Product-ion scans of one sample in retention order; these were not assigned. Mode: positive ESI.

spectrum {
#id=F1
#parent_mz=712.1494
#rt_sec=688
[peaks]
117.0870 / 722
133.0829 / 281
157.1180 / 413
175.1314 / 560
186.1196 / 315
233.1740 / 547
234.1760 / 242
349.2549 / 290
365.1392 / 461
366.1408 / 493
447.2942 / 292
505.3327 / 373
521.3316 / 290
712.1522 / 999
}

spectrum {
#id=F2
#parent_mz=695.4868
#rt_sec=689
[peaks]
99.0776 / 222
115.0702 / 537
117.0878 / 999
157.1179 / 516
175.1301 / 780
205.1365 / 247
233.1755 / 591
291.2170 / 239
389.2474 / 369
535.3427 / 253
563.3765 / 227
621.4225 / 344
651.4285 / 223
679.4553 / 369
}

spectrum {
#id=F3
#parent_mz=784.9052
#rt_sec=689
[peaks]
99.0772 / 226
115.0725 / 279
117.0888 / 379
157.1179 / 761
175.1314 / 914
191.1266 / 224
215.1574 / 186
233.1730 / 999
255.1557 / 209
291.2111 / 232
337.1062 / 543
349.2588 / 175
445.2313 / 296
533.3283 / 175
}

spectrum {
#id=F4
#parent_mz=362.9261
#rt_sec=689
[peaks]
77.0343 / 52
90.9661 / 48
105.0296 / 999
106.0339 / 133
158.9637 / 44
161.0157 / 46
163.0735 / 177
164.0709 / 71
165.0824 / 59
276.0806 / 40
361.2197 / 44
}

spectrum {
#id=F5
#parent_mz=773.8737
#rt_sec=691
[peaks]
115.0718 / 569
117.0875 / 999
157.1183 / 421
175.1281 / 890
179.1133 / 332
186.1239 / 301
233.1712 / 946
291.2119 / 413
337.0975 / 242
381.2305 / 230
389.2501 / 285
430.9095 / 288
767.5190 / 276
773.8726 / 313
}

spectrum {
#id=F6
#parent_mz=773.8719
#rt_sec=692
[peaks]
99.0768 / 323
115.0712 / 350
117.0901 / 485
157.1165 / 692
166.1226 / 257
175.1303 / 783
176.1323 / 334
215.1592 / 271
226.9505 / 451
233.1691 / 999
273.1812 / 400
362.9251 / 359
607.4019 / 298
679.4667 / 276
}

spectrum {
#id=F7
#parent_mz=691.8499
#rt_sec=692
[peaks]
115.0751 / 215
117.0863 / 999
157.1207 / 730
175.1290 / 899
215.1566 / 253
233.1724 / 764
349.2574 / 252
361.2182 / 388
366.2277 / 347
419.2655 / 398
447.2921 / 473
477.3045 / 302
563.3817 / 264
593.3898 / 354
}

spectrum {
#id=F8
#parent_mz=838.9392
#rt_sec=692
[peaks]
87.0414 / 191
99.0765 / 222
117.0888 / 364
157.1230 / 280
175.1304 / 999
226.9504 / 266
233.1716 / 550
291.2133 / 204
349.2496 / 166
389.2581 / 165
430.9149 / 473
447.2912 / 207
563.3660 / 186
566.8925 / 302
}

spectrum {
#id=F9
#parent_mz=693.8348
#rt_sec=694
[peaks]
117.0871 / 696
157.1194 / 666
175.1300 / 999
233.1728 / 722
244.1640 / 239
273.1868 / 250
291.2156 / 348
389.2496 / 240
419.2596 / 241
424.2728 / 267
447.2927 / 329
535.3459 / 288
563.3793 / 229
651.4300 / 308
}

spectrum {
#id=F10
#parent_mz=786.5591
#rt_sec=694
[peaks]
115.0725 / 545
117.0874 / 999
133.0836 / 283
157.1203 / 506
175.1293 / 984
177.1117 / 216
204.1501 / 226
233.1716 / 737
291.2129 / 324
302.2044 / 222
337.1053 / 292
349.2561 / 283
445.2320 / 424
679.4688 / 237
}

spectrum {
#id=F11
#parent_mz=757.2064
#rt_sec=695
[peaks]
87.0395 / 204
115.0716 / 289
117.0871 / 515
133.0800 / 220
157.1180 / 370
175.1301 / 724
233.1735 / 592
235.1567 / 195
291.2137 / 449
309.2269 / 187
367.2689 / 211
445.2320 / 999
505.3423 / 212
679.4611 / 237
}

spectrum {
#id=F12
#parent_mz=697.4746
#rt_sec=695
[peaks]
115.0709 / 360
117.0862 / 713
157.1174 / 399
175.1293 / 999
186.1222 / 361
197.1109 / 299
233.1720 / 649
361.2181 / 273
447.2907 / 341
477.3011 / 298
482.3116 / 345
651.4283 / 377
679.4493 / 297
697.4771 / 730
}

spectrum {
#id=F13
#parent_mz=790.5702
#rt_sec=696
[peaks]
115.0713 / 426
117.0869 / 304
133.0821 / 200
157.1194 / 254
175.1302 / 999
186.1228 / 201
195.1137 / 191
233.1723 / 777
291.2184 / 287
418.2516 / 190
433.2747 / 194
621.4114 / 202
679.4540 / 188
788.2157 / 354
}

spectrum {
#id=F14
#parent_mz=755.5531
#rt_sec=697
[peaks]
115.0702 / 323
117.0871 / 754
157.1194 / 556
159.1337 / 311
175.1319 / 390
186.1221 / 222
233.1699 / 999
291.2129 / 216
337.0994 / 216
349.2574 / 387
445.2278 / 246
593.3922 / 262
695.4590 / 216
753.4974 / 228
}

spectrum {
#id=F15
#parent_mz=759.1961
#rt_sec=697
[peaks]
108.0787 / 223
115.0715 / 423
117.0870 / 703
157.1200 / 479
175.1292 / 999
215.1553 / 274
233.1757 / 656
244.1624 / 226
291.2164 / 365
389.2484 / 422
409.2659 / 311
445.2304 / 506
447.2897 / 245
737.5026 / 386
}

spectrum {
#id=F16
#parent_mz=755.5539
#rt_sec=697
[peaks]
99.0764 / 349
117.0864 / 641
157.1185 / 296
175.1290 / 999
191.1238 / 174
233.1718 / 596
291.2156 / 282
337.1081 / 227
425.3168 / 161
445.2248 / 246
447.2873 / 188
551.3424 / 166
679.4593 / 176
725.4546 / 181
}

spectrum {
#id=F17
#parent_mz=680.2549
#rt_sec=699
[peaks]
117.0870 / 15
175.1292 / 16
233.1756 / 13
243.0966 / 13
337.1026 / 413
338.1068 / 88
365.1346 / 999
366.1367 / 195
367.1407 / 28
373.2349 / 15
375.2346 / 15
389.2483 / 13
505.3351 / 22
549.3569 / 18
}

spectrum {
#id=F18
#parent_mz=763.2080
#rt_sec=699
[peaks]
115.0714 / 360
117.0866 / 957
137.1018 / 536
157.1184 / 565
175.1303 / 999
233.1712 / 699
291.2153 / 444
337.1023 / 451
447.2964 / 317
505.3361 / 494
737.4961 / 320
760.1891 / 476
760.5092 / 528
760.8612 / 417
}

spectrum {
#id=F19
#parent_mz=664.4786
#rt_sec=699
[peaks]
117.0849 / 561
157.1159 / 235
175.1287 / 999
177.1105 / 212
226.9497 / 251
233.1725 / 805
291.2117 / 379
337.1043 / 380
351.1180 / 226
389.2563 / 384
409.2671 / 268
447.2910 / 472
505.3286 / 383
621.4166 / 242
}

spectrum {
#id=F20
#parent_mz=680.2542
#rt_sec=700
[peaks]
117.0881 / 19
175.1304 / 15
337.1030 / 453
338.1062 / 86
365.1344 / 999
366.1374 / 222
367.1427 / 33
389.2520 / 17
433.2714 / 17
447.2988 / 15
505.3344 / 16
549.3581 / 17
563.3688 / 17
621.4182 / 21
}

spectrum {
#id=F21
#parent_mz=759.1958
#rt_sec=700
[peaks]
99.0754 / 311
115.0725 / 394
117.0870 / 808
157.1196 / 411
175.1308 / 913
215.1377 / 233
233.1710 / 999
291.2152 / 327
389.2480 / 252
445.2292 / 320
447.2988 / 292
505.3335 / 285
621.4197 / 242
679.4586 / 354
}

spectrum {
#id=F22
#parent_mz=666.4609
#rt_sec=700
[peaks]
117.0862 / 514
133.0837 / 402
157.1190 / 253
175.1294 / 999
186.1177 / 255
226.9481 / 707
233.1741 / 525
353.0751 / 249
389.2465 / 311
409.2600 / 280
447.2888 / 473
505.3297 / 500
563.3774 / 243
621.4131 / 255
}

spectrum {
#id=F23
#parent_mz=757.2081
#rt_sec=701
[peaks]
115.0706 / 468
117.0865 / 999
157.1184 / 626
159.1358 / 177
175.1293 / 934
197.1113 / 217
233.1735 / 987
291.2149 / 449
389.2465 / 234
407.3022 / 235
445.2299 / 401
447.2916 / 243
505.3381 / 177
621.4232 / 246
}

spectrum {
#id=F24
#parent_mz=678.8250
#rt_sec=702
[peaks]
115.0714 / 17
117.0871 / 25
157.1209 / 20
175.1288 / 24
186.1220 / 16
226.9503 / 24
233.1711 / 28
337.1026 / 437
338.1071 / 90
339.1073 / 19
365.1346 / 999
366.1380 / 172
367.1397 / 20
447.2897 / 20
}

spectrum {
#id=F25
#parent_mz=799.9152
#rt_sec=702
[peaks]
115.0709 / 284
117.0869 / 688
157.1195 / 793
175.1290 / 999
177.1133 / 285
233.1719 / 985
273.1855 / 343
291.2141 / 519
349.2560 / 293
447.2917 / 382
505.3315 / 317
563.3743 / 261
737.4994 / 308
795.5433 / 368
}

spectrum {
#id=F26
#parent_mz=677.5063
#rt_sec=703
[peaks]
115.0715 / 17
117.0860 / 31
157.1200 / 27
175.1291 / 44
233.1725 / 50
291.2155 / 16
337.1033 / 483
338.1064 / 85
365.1340 / 999
366.1378 / 181
389.2452 / 14
447.2915 / 16
505.3355 / 17
607.3994 / 16
}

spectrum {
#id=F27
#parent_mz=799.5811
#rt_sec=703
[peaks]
99.0769 / 195
117.0866 / 293
157.1173 / 415
175.1286 / 897
233.1709 / 999
273.1777 / 198
291.2146 / 320
407.2980 / 290
429.2752 / 213
505.3280 / 250
679.4562 / 243
737.4999 / 320
774.8502 / 192
795.5490 / 334
}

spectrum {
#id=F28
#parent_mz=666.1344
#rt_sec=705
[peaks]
117.0867 / 999
157.1188 / 354
175.1292 / 755
186.1208 / 501
215.1417 / 345
226.9506 / 459
233.1724 / 733
313.1960 / 292
331.2064 / 290
389.2506 / 422
438.2876 / 288
447.2932 / 539
505.3312 / 551
621.4199 / 548
}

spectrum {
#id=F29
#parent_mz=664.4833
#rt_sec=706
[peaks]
117.0877 / 585
157.1180 / 502
175.1296 / 999
186.1217 / 446
226.9495 / 439
233.1721 / 696
244.1639 / 280
291.2162 / 313
389.2479 / 646
438.2838 / 368
447.2908 / 819
505.3273 / 470
563.3757 / 483
621.4131 / 418
}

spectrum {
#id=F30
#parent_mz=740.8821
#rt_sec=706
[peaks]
115.0718 / 525
117.0882 / 607
157.1181 / 854
175.1292 / 999
215.1434 / 268
233.1700 / 531
349.2612 / 335
465.3414 / 226
507.3145 / 339
621.4145 / 331
651.4182 / 257
679.4687 / 369
681.4517 / 278
737.4998 / 336
}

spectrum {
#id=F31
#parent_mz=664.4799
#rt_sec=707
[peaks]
117.0865 / 999
157.1192 / 475
175.1286 / 718
226.9478 / 407
233.1705 / 552
291.2130 / 295
389.2510 / 350
438.2852 / 260
447.2889 / 643
467.3074 / 260
496.3288 / 275
505.3302 / 387
563.3754 / 452
621.4208 / 455
}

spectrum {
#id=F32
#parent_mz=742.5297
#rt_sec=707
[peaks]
99.0768 / 179
115.0732 / 271
117.0877 / 999
157.1178 / 558
175.1308 / 894
197.1112 / 198
226.9507 / 170
233.1716 / 950
291.2123 / 280
565.3512 / 183
621.3934 / 169
623.3920 / 188
679.4597 / 169
739.4756 / 170
}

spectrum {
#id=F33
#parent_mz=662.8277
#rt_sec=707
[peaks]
117.0858 / 963
157.1194 / 746
175.1285 / 663
186.1229 / 327
215.1390 / 322
233.1691 / 859
291.2147 / 305
389.2502 / 843
447.2903 / 999
505.3323 / 821
563.3710 / 533
564.3741 / 369
621.4128 / 452
622.4169 / 353
}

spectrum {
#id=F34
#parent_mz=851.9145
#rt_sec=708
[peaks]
99.0759 / 262
115.0702 / 155
117.0868 / 655
157.1174 / 530
159.1328 / 144
175.1289 / 999
197.1128 / 141
215.1581 / 200
233.1715 / 265
283.1675 / 124
783.4964 / 130
849.5866 / 185
849.9282 / 162
851.9130 / 192
}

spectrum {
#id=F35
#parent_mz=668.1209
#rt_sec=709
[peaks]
117.0865 / 331
175.1299 / 764
186.1195 / 344
215.1399 / 356
233.1743 / 331
337.1031 / 238
389.2464 / 780
447.2901 / 744
467.3091 / 406
505.3340 / 476
563.3741 / 398
583.3871 / 364
621.4177 / 591
668.1188 / 999
}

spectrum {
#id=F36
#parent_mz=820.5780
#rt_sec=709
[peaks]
115.0690 / 470
117.0853 / 791
157.1192 / 205
159.1364 / 390
175.1274 / 971
215.1424 / 249
215.1597 / 250
233.1710 / 999
234.1729 / 393
291.2161 / 336
309.2221 / 175
463.2813 / 165
739.4849 / 190
818.2247 / 230
}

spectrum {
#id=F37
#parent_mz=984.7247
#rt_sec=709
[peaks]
117.0863 / 999
157.1176 / 649
175.1320 / 816
226.9476 / 361
233.1727 / 740
273.1760 / 411
291.2196 / 463
365.1241 / 402
389.2505 / 355
476.8240 / 348
738.5093 / 350
976.2128 / 340
982.6641 / 790
984.7197 / 730
}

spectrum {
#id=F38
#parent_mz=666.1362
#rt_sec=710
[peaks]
117.0877 / 695
175.1307 / 721
186.1198 / 517
233.1726 / 999
244.1637 / 363
291.2151 / 344
389.2483 / 849
438.2845 / 445
447.2941 / 979
467.3043 / 371
505.3353 / 739
563.3732 / 498
621.4202 / 627
622.4212 / 317
}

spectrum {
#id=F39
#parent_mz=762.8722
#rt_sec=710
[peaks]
115.0713 / 388
117.0882 / 626
157.1191 / 397
175.1287 / 495
233.1727 / 701
273.1829 / 484
447.2903 / 504
505.3301 / 471
621.4168 / 351
679.4595 / 455
737.5008 / 534
760.1819 / 885
760.5194 / 838
760.8488 / 999
}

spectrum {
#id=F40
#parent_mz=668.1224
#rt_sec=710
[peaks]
117.0871 / 424
175.1298 / 477
186.1204 / 302
226.9484 / 367
233.1705 / 430
380.2429 / 323
389.2501 / 396
409.2675 / 433
447.2917 / 664
467.3072 / 299
505.3320 / 409
563.3763 / 468
621.4211 / 435
668.1214 / 999
}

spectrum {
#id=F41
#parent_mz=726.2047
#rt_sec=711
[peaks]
115.0684 / 173
117.0874 / 467
133.0830 / 145
157.1195 / 175
175.1289 / 999
186.1207 / 196
215.1431 / 160
233.1697 / 593
255.1539 / 149
291.2129 / 265
295.1919 / 151
352.8946 / 138
447.2880 / 173
505.3323 / 197
}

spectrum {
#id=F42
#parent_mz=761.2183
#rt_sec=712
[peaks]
115.0713 / 400
117.0872 / 735
157.1187 / 689
175.1284 / 801
233.1740 / 999
273.1851 / 482
291.2147 / 296
445.2279 / 489
447.2935 / 547
505.3409 / 454
563.3713 / 371
621.4146 / 301
679.4617 / 466
737.5035 / 431
}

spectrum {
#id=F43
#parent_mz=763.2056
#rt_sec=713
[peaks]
117.0876 / 671
175.1287 / 999
186.1225 / 498
215.1424 / 476
233.1727 / 640
291.2154 / 684
389.2495 / 429
447.2961 / 501
505.3373 / 446
679.4649 / 705
737.5065 / 541
760.1730 / 893
760.5225 / 880
760.8408 / 560
}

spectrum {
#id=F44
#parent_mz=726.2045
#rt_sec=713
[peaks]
115.0715 / 386
117.0872 / 417
157.1186 / 672
175.1299 / 999
215.1620 / 391
233.1724 / 840
281.1866 / 305
291.2167 / 252
313.1937 / 243
446.2831 / 285
482.3578 / 249
505.3307 / 279
621.4149 / 271
679.4617 / 245
}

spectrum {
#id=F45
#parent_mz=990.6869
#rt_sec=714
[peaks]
115.0716 / 165
117.0877 / 264
157.1201 / 219
175.1298 / 267
233.1689 / 212
244.1661 / 220
273.1832 / 158
621.4230 / 152
737.5007 / 159
987.2088 / 469
987.7140 / 999
988.2084 / 634
988.7106 / 265
990.6908 / 514
}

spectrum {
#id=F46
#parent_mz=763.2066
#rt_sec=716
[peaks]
117.0873 / 672
157.1200 / 540
175.1280 / 999
233.1723 / 727
291.2148 / 513
447.2976 / 480
496.3258 / 388
563.3737 / 662
621.4172 / 434
679.4555 / 627
737.5024 / 642
760.1772 / 653
760.5128 / 908
760.8458 / 943
}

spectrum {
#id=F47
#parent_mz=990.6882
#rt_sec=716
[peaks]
117.0859 / 355
157.1165 / 252
175.1287 / 321
215.1407 / 206
233.1680 / 158
244.1667 / 219
389.2458 / 144
447.2885 / 167
563.3736 / 181
987.2097 / 482
987.7062 / 999
988.2073 / 478
988.7049 / 227
990.6845 / 580
}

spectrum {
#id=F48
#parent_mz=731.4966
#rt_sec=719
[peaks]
115.0713 / 237
117.0876 / 554
157.1186 / 308
175.1301 / 654
186.1203 / 293
226.9476 / 229
233.1726 / 342
389.2508 / 320
446.2799 / 231
447.2928 / 323
505.3257 / 216
563.3757 / 227
729.8314 / 223
731.4993 / 999
}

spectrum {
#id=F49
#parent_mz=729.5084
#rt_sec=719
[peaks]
115.0713 / 428
117.0863 / 999
157.1179 / 490
175.1293 / 720
215.1398 / 291
233.1715 / 705
291.2112 / 449
447.2902 / 288
463.2806 / 241
505.3292 / 387
621.4177 / 242
637.4149 / 263
679.4640 / 317
695.4558 / 317
}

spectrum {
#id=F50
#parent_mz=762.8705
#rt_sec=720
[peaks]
117.0881 / 627
157.1180 / 450
175.1303 / 999
233.1701 / 799
291.2155 / 527
409.2639 / 450
447.2908 / 743
467.3089 / 364
505.3324 / 363
563.3769 / 755
621.4181 / 336
679.4626 / 488
737.4940 / 498
760.5149 / 619
}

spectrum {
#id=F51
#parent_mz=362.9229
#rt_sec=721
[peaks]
105.0296 / 999
105.0541 / 63
106.0322 / 120
107.0331 / 71
132.9888 / 65
158.9648 / 155
161.1143 / 68
162.0088 / 70
163.0675 / 191
165.1073 / 56
203.0983 / 74
249.1338 / 63
281.1230 / 74
325.3600 / 52
}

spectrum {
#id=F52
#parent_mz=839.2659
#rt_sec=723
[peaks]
117.0870 / 598
157.1178 / 548
159.1347 / 221
175.1307 / 999
177.1133 / 276
195.1448 / 216
215.1608 / 232
233.1703 / 832
362.9209 / 210
380.2379 / 219
430.9101 / 321
679.4664 / 263
836.9089 / 684
837.2424 / 255
}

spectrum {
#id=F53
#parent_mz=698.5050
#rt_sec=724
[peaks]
87.0385 / 158
117.0864 / 242
175.1307 / 999
176.1312 / 167
206.1360 / 298
226.9462 / 202
233.1690 / 452
291.2153 / 158
433.2722 / 262
487.3140 / 154
505.3358 / 185
563.3726 / 198
607.3864 / 167
679.4616 / 237
}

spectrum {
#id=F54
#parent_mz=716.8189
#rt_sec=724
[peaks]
115.0703 / 278
117.0874 / 999
157.1197 / 365
175.1309 / 690
230.1451 / 330
233.1716 / 746
361.2221 / 252
419.2521 / 283
424.2752 / 297
505.3406 / 306
621.4083 / 268
651.4382 / 271
709.4732 / 250
716.8207 / 896
}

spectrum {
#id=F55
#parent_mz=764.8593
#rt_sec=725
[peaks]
99.0744 / 304
117.0877 / 562
157.1179 / 539
175.1298 / 673
233.1739 / 999
389.2531 / 312
409.7691 / 313
447.2931 / 479
467.3085 / 293
525.3466 / 388
621.4223 / 302
679.4495 / 255
737.5140 / 313
764.8497 / 932
}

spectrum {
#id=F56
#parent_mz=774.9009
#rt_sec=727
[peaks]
99.0777 / 231
115.0729 / 202
117.0880 / 796
157.1195 / 258
159.1349 / 191
175.1301 / 999
226.9484 / 270
231.1613 / 185
233.1737 / 343
244.1590 / 192
291.2149 / 197
331.2411 / 177
447.3127 / 235
709.4720 / 175
}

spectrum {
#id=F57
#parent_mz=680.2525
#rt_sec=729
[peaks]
115.0709 / 12
117.0869 / 14
133.0808 / 11
175.1294 / 25
226.9509 / 12
233.1716 / 15
243.0934 / 18
337.1021 / 458
338.1056 / 79
339.1105 / 21
365.1334 / 999
366.1367 / 253
367.1396 / 28
563.3705 / 13
}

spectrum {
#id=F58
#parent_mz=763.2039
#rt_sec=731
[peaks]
115.0696 / 521
117.0868 / 896
157.1186 / 699
175.1303 / 999
233.1706 / 803
291.2153 / 327
331.2077 / 235
389.2527 / 238
447.2924 / 630
505.3442 / 344
563.3752 / 276
621.4131 / 542
679.4613 / 445
737.5032 / 399
}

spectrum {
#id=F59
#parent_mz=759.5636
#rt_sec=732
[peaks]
115.0714 / 312
117.0863 / 513
157.1213 / 440
175.1299 / 999
233.1717 / 874
244.1641 / 218
291.2138 / 534
389.2460 / 313
409.2601 / 222
445.2353 / 393
621.4160 / 233
679.4637 / 310
691.5455 / 412
737.4959 / 258
}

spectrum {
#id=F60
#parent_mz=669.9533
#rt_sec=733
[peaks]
117.0877 / 492
133.0806 / 162
157.1207 / 201
158.9582 / 287
215.1395 / 211
216.9202 / 177
226.9513 / 206
233.1712 / 357
409.7650 / 158
563.3759 / 152
667.4514 / 699
667.7889 / 999
668.1160 / 444
668.4529 / 267
}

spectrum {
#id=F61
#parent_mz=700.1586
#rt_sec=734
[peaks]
115.0703 / 473
117.0858 / 650
157.1197 / 636
175.1302 / 909
233.1725 / 999
273.1865 / 362
291.2126 / 367
430.9131 / 348
431.2771 / 321
433.2775 / 451
505.3332 / 331
563.3795 / 356
621.4176 / 361
679.4647 / 437
}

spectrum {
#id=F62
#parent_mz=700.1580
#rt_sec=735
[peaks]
99.0750 / 293
117.0873 / 505
157.1192 / 378
175.1289 / 999
186.1227 / 357
226.9507 / 372
233.1723 / 972
291.2131 / 274
431.2728 / 268
433.2774 / 297
447.2902 / 371
491.3240 / 321
563.3752 / 413
679.4558 / 295
}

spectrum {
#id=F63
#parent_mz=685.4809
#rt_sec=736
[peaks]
117.0871 / 999
157.1183 / 424
175.1290 / 928
233.1710 / 584
244.1629 / 421
389.2485 / 470
409.7722 / 384
447.2939 / 800
467.3000 / 393
496.3315 / 403
505.3296 / 495
563.3729 / 622
621.4180 / 505
679.4593 / 523
}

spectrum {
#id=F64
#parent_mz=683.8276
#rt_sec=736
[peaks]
117.0873 / 477
157.1198 / 337
175.1299 / 434
233.1704 / 518
337.1006 / 551
338.1034 / 322
365.1324 / 999
366.1361 / 829
367.1378 / 343
389.2501 / 388
447.2884 / 429
505.3332 / 416
621.4229 / 327
679.4629 / 328
}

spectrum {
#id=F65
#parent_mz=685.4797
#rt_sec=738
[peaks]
115.0712 / 371
117.0873 / 662
157.1176 / 427
175.1299 / 999
233.1712 / 871
291.2099 / 391
389.2477 / 389
438.2878 / 315
447.2894 / 798
467.8078 / 253
505.3325 / 610
563.3751 / 718
621.4166 / 573
679.4565 / 831
}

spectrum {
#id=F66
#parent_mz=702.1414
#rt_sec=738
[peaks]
157.1211 / 307
175.1270 / 345
226.9475 / 517
233.1704 / 462
362.9224 / 312
375.2336 / 259
389.2525 / 366
431.2765 / 253
433.2746 / 334
447.2867 / 449
460.2986 / 243
505.3319 / 390
665.4389 / 268
702.1450 / 999
}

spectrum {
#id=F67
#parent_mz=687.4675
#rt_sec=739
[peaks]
117.0856 / 519
175.1291 / 937
233.1702 / 710
244.1636 / 499
380.2445 / 522
389.2472 / 535
409.2612 / 569
438.2835 / 489
447.2895 / 695
496.3278 / 585
505.3346 / 999
563.3776 / 437
621.4112 / 592
687.4675 / 928
}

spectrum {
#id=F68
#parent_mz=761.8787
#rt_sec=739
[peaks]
99.0753 / 278
115.0717 / 370
117.0871 / 856
157.1196 / 612
175.1295 / 999
215.1603 / 373
233.1726 / 914
273.1826 / 287
291.2110 / 500
389.2471 / 341
438.2848 / 470
447.2943 / 387
505.3324 / 321
737.5002 / 368
}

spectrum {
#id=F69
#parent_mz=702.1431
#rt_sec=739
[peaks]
117.0876 / 944
157.1193 / 671
175.1299 / 745
226.9469 / 463
233.1731 / 866
273.1825 / 506
331.2081 / 421
447.2924 / 645
467.3035 / 568
496.3257 / 430
607.3941 / 432
665.4399 / 443
679.4545 / 665
702.1433 / 999
}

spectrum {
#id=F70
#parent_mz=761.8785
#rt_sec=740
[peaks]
99.0766 / 448
115.0707 / 425
117.0869 / 880
157.1181 / 495
175.1288 / 999
186.1190 / 436
233.1705 / 544
244.1622 / 241
291.2146 / 378
389.2533 / 237
407.2965 / 235
447.2914 / 306
621.4167 / 296
679.4559 / 249
}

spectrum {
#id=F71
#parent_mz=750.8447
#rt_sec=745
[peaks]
99.0765 / 481
115.0720 / 484
117.0893 / 550
157.1206 / 217
175.1294 / 999
186.1233 / 329
233.1736 / 277
273.1828 / 266
291.2074 / 318
389.2488 / 330
447.2893 / 337
621.4224 / 300
709.4656 / 276
750.8426 / 470
}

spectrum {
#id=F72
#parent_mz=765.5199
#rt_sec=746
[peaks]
115.0756 / 401
117.0859 / 766
157.1182 / 795
175.1299 / 835
186.1231 / 569
197.1122 / 428
226.9496 / 491
233.1726 / 651
389.2517 / 550
391.2224 / 382
505.3295 / 585
679.4634 / 558
737.5037 / 506
765.5158 / 999
}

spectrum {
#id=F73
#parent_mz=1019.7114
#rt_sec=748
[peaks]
101.0929 / 168
115.0742 / 178
117.0873 / 230
159.1359 / 243
175.1291 / 482
186.1211 / 277
233.1744 / 446
360.7529 / 213
563.3699 / 187
1016.2292 / 528
1016.7233 / 999
1017.2354 / 768
1017.7322 / 641
1019.7205 / 670
}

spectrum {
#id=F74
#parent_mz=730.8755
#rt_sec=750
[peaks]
115.0740 / 276
117.0875 / 339
157.1174 / 332
175.1281 / 999
226.9474 / 424
233.1731 / 526
291.2211 / 214
349.2545 / 248
395.2433 / 175
407.3006 / 269
477.3020 / 204
561.3627 / 172
563.3860 / 181
709.4716 / 227
}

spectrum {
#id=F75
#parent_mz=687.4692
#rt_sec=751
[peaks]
117.0877 / 607
175.1291 / 543
186.1207 / 729
215.1441 / 621
233.1711 / 524
380.2430 / 452
389.2481 / 523
409.7685 / 484
438.2843 / 908
447.2900 / 631
505.3376 / 657
621.4150 / 498
679.4620 / 597
687.4689 / 999
}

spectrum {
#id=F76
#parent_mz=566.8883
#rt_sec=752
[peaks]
158.9648 / 147
226.9491 / 999
227.9453 / 94
230.9711 / 54
233.1725 / 58
294.9360 / 73
310.3105 / 115
337.0972 / 99
362.9214 / 122
365.1330 / 106
388.7443 / 56
409.2706 / 65
491.3172 / 89
503.3192 / 74
}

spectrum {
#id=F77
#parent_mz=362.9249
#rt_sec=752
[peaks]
104.9585 / 44
105.0291 / 999
106.0285 / 98
107.0384 / 55
145.0639 / 50
151.0691 / 53
158.9598 / 73
163.0721 / 344
252.0677 / 48
348.2072 / 59
360.2390 / 53
}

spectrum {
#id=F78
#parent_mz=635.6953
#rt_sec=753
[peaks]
117.0861 / 170
175.1344 / 194
213.1363 / 84
226.9492 / 999
233.1723 / 170
282.9328 / 82
362.9239 / 286
365.1389 / 114
366.1362 / 84
399.2545 / 92
410.2553 / 99
421.2658 / 81
449.2688 / 122
497.3139 / 93
}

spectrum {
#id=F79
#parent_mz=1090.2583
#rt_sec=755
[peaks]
117.0862 / 199
157.1226 / 91
175.1271 / 101
226.9532 / 140
235.1517 / 100
237.1590 / 95
249.1675 / 94
293.7051 / 106
365.1414 / 139
411.2978 / 97
420.8825 / 112
513.4040 / 109
626.9271 / 112
1090.2605 / 999
}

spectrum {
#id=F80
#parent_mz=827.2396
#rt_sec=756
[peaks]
99.0754 / 228
101.0915 / 199
117.0897 / 375
133.0811 / 280
157.1180 / 473
159.1352 / 197
175.1298 / 999
215.1606 / 275
233.1722 / 490
291.2101 / 184
322.2212 / 205
449.2721 / 187
491.3197 / 183
825.2485 / 240
}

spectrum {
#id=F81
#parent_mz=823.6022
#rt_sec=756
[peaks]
87.0391 / 139
99.0757 / 223
115.0718 / 293
117.0863 / 208
133.0822 / 168
157.1190 / 417
173.0947 / 120
175.1292 / 999
197.1077 / 144
233.1722 / 410
291.2151 / 251
349.2565 / 181
421.9554 / 124
679.4541 / 140
}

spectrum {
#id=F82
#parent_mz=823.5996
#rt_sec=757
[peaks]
99.0779 / 340
115.0693 / 300
117.0862 / 672
157.1165 / 384
175.1299 / 999
233.1720 / 607
273.1838 / 281
291.2133 / 340
322.2183 / 204
367.2624 / 191
407.2964 / 210
505.3223 / 286
621.4093 / 191
795.5421 / 209
}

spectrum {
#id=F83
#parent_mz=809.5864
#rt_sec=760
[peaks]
99.0790 / 215
115.0698 / 241
117.0879 / 662
157.1187 / 999
159.1312 / 164
175.1287 / 732
177.1085 / 238
226.9434 / 155
233.1739 / 814
235.1583 / 179
291.2105 / 197
437.2993 / 157
453.2871 / 214
479.2844 / 159
}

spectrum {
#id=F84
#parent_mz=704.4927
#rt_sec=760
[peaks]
117.0888 / 89
175.1306 / 104
226.9481 / 152
233.1733 / 44
291.2139 / 53
362.9226 / 96
365.1338 / 999
366.1382 / 169
430.9090 / 80
447.2913 / 64
607.3908 / 65
663.4366 / 56
701.4870 / 45
702.1558 / 43
}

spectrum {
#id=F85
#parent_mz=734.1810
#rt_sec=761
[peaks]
115.0720 / 337
117.0870 / 999
157.1179 / 560
175.1300 / 667
186.1204 / 450
195.1467 / 243
215.1575 / 231
226.9475 / 302
233.1697 / 761
291.2144 / 329
419.2591 / 253
447.2914 / 456
651.4284 / 319
679.4637 / 240
}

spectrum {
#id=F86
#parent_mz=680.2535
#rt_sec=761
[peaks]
175.1297 / 38
233.1710 / 29
337.1030 / 463
338.1079 / 87
365.1339 / 999
366.1382 / 243
367.1380 / 27
495.2678 / 114
505.3392 / 33
551.3250 / 109
552.3306 / 31
607.3913 / 105
663.4550 / 62
664.4568 / 30
}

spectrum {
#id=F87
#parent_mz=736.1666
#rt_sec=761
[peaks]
117.0878 / 518
157.1217 / 651
175.1289 / 976
215.1430 / 414
226.9527 / 442
233.1696 / 475
244.1627 / 356
291.2141 / 489
430.9094 / 433
563.3643 / 593
621.4111 / 371
679.4555 / 503
709.4760 / 373
736.1667 / 999
}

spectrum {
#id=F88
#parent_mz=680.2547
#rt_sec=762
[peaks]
117.0860 / 30
233.1713 / 29
337.1033 / 500
338.1064 / 95
365.1342 / 999
366.1391 / 292
367.1392 / 52
447.2922 / 29
495.2650 / 60
551.3259 / 77
552.3326 / 41
607.3867 / 75
608.3932 / 35
663.4533 / 34
}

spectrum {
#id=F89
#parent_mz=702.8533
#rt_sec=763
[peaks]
115.0709 / 189
117.0870 / 243
157.1193 / 303
175.1302 / 647
226.9486 / 881
233.1735 / 297
362.9202 / 219
365.1351 / 999
389.2508 / 258
430.9168 / 259
447.2875 / 237
505.3336 / 238
563.3621 / 166
621.4164 / 290
}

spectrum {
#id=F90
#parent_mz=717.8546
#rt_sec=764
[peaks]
99.0786 / 305
117.0874 / 999
157.1184 / 336
175.1307 / 907
215.1428 / 275
233.1733 / 802
234.1756 / 263
273.1874 / 407
433.2825 / 478
447.3008 / 270
547.3619 / 276
607.3964 / 241
621.4194 / 350
665.4428 / 300
}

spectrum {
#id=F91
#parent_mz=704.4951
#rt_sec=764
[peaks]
117.0867 / 99
157.1188 / 51
175.1294 / 75
226.9486 / 169
233.1719 / 112
234.1746 / 40
291.2147 / 37
362.9279 / 42
365.1335 / 999
366.1389 / 101
389.2474 / 40
430.9120 / 39
563.3800 / 55
663.4539 / 41
}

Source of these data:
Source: Mus musculus
Acquired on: maXis
Strain: C57BL/6NHsd
Material: feces
Study: Letrozole Treated Mice Fecal Metabolome
